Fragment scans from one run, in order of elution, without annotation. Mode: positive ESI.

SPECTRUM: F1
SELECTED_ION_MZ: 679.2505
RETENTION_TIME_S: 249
        mz          I
=====================
   365.135        999
   337.103        647
   366.139        340
   338.104        111
   337.053         69
   247.003         57
   367.154         48
   164.025         47
   659.283         42
   243.096         41
   425.995         40
   367.205         39
   177.151         36
   544.957         36
   365.689         34
   362.168         33
   575.112         32
   631.643         31
   526.287         30
   285.063         29
   601.586         29
   606.060         29
   555.212         28
   242.869         27
   491.133         27
   503.947         27
   244.999         26
   473.069         26
   632.273         26
   643.050         26
   644.221         26
   181.085         24
   287.937         24
   366.871         24
   448.025         24
   156.010         23

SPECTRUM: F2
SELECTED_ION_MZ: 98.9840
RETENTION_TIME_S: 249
        mz          I
=====================
    98.985        999
    88.024        117
    88.001         69
    90.948         61

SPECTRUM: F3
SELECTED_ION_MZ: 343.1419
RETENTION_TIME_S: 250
        mz          I
=====================
   163.076        999
   105.034        266
   164.079        137
   163.028         44
   341.272         40
   107.091         37
   304.088         35
   213.056         31
   301.217         31
   117.074         30
   259.301         30
   281.011         30
   203.970         29
   230.068         29
   327.171         28
   318.948         25
    81.068         24
   249.256         24
   282.951         24
   217.978         23
   319.018         23
   105.004         22
   241.926         22
   255.153         22
   189.050         21
   300.114         21
   221.047         20
   296.146         20
   312.148         20
   215.020         19
   233.069         19
   324.209         19
   165.149         18
   285.182         18
   304.231         18
   106.931         16

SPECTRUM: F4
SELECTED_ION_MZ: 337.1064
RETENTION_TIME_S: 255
        mz          I
=====================
   337.105        999
   226.153         41
   142.085         19
   195.098          6
   166.133          6
   153.125          6
   125.020          5
   198.116          5
   333.891          5

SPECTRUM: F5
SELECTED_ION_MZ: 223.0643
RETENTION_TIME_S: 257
        mz          I
=====================
   223.062        999
   209.011        744
   158.057        177
   190.963        177
   210.994        160
   173.090        156
   215.027        144
   130.087        136
   162.088        136
   148.077        127
   178.967        127
   218.046        127
   164.981        111
    84.959        107
   188.125        107
    96.054        103
   175.139         99
   191.002         99
   175.059         95
   180.027         95
   139.072         90
   140.998         90
   207.108         86
   132.957         82
   169.038         82
   214.993         82
   172.952         78
   177.089         74
   121.029         70
   170.993         66

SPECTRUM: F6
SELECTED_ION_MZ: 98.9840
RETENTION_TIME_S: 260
        mz          I
=====================
    98.984        999
    96.008         95
    87.000         70

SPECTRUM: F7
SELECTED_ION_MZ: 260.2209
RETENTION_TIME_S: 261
        mz          I
=====================
   106.083        999
   199.172        985
   169.050        638
   195.175        472
   152.079        402
   230.070        389
   167.051        361
   215.023        361
    95.047        333
   260.221        333
   132.956        319
   156.043        305
   173.006        305
   185.113        305
   203.062        291
   256.986        291
   215.968        278
   229.952        278
   240.265        278
   240.906        264
   233.047        250
   184.089        236

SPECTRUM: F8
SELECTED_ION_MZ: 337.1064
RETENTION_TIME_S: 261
        mz          I
=====================
   337.105        999
   226.156         19
   249.191          7
   335.217          6

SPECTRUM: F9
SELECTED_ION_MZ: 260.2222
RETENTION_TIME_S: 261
        mz          I
=====================
   106.088        999
   219.052        658
   166.983        354
   109.092        329
   223.215        291
   240.992        291
   205.194        278
   242.210        266
   135.115        253
   213.128        253
   184.976        215
   202.990        202

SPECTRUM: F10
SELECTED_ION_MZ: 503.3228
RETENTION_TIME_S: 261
        mz          I
=====================
   503.321        999
   215.023        159
   297.131        135
   406.980        102
   285.179         99
   374.129         96
   175.111         84
   484.198         84
   137.137         78
   149.056         78
   247.084         78
   344.900         78
   377.948         78
   500.194         78
   207.172         75
   172.940         72
   286.838         72
   441.462         72
   455.264         72
   247.126         69
   340.993         69
   408.783         69
   304.030         66
   338.394         66
   406.279         66
   401.116         63
   439.906         63
   473.467         63
   487.257         63
   180.977         60
   429.122         60
   170.997         57
   282.962         57
   304.943         57
   325.208         57
   278.217         54

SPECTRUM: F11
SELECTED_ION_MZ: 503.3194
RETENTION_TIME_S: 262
        mz          I
=====================
   503.321        999
   149.057         74
   289.085         69
   384.975         57
   407.072         57
   498.016         57
   498.752         57
   340.016         55
   451.078         55
   397.055         53
   424.148         53
   500.297         53
   382.781         52
   178.112         50
   426.116         50
   335.104         48
   341.956         48
   452.088         48
    91.056         46
   318.940         45
   483.362         45
   433.035         41
   434.068         41
   485.359         41
   172.029         40
   191.107         40
   321.042         40
   357.068         40
   417.881         40
   342.952         38
   457.269         38
   501.181         38
   268.967         36
   341.070         36
   361.977         36
   435.190         36

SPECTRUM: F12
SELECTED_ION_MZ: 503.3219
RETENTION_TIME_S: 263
        mz          I
=====================
   503.318        999
   177.991         78
   436.377         75
   199.015         71
   123.051         63
   220.050         53
    89.062         51
   277.141         48
   455.504         48
   464.002         48
   373.049         47
   136.078         46
   291.163         46
   222.935         44
   318.074         44
    77.005         43
   372.677         43
   492.910         43
   347.228         41
   412.943         40
   403.048         38
   426.096         38
   265.058         37
   300.197         37
   493.105         37
   200.039         36
   248.999         36
   425.079         36
   263.060         34
   290.933         34
   242.009         33
   363.217         33
   407.042         33
   429.281         33
   476.696         33
   129.056         31

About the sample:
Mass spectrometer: maXis
Sample: run type: blank
Data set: Danone fermentation study
